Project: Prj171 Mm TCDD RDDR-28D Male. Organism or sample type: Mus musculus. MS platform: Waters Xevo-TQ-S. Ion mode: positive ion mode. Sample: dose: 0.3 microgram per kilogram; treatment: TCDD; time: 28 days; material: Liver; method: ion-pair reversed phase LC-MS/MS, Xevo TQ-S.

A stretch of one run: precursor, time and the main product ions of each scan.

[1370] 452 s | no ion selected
strong (>30%): 150.100 156.100
medium (5-30%): 194.000

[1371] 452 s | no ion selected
strong (>30%): 150.100 156.100
medium (5-30%): 194.000

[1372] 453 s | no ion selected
strong (>30%): 150.100 156.100
medium (5-30%): 194.000
weak (<5%): 208.000

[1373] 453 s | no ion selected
strong (>30%): 150.100 156.100
medium (5-30%): 194.000
weak (<5%): 208.000

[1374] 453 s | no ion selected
strong (>30%): 150.100 156.100
medium (5-30%): 194.000

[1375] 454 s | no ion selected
strong (>30%): 150.100 156.100
medium (5-30%): 194.000

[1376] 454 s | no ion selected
strong (>30%): 150.100 156.100
medium (5-30%): 194.000

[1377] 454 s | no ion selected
strong (>30%): 150.100 156.100
medium (5-30%): 194.000
weak (<5%): 208.000

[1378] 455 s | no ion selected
strong (>30%): 150.100 156.100
medium (5-30%): 194.000
weak (<5%): 208.000

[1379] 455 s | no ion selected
strong (>30%): 150.100 156.100
medium (5-30%): 194.000

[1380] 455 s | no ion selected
strong (>30%): 150.100 156.100
medium (5-30%): 194.000

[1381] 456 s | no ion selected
strong (>30%): 150.100 156.100
medium (5-30%): 194.000
weak (<5%): 208.000
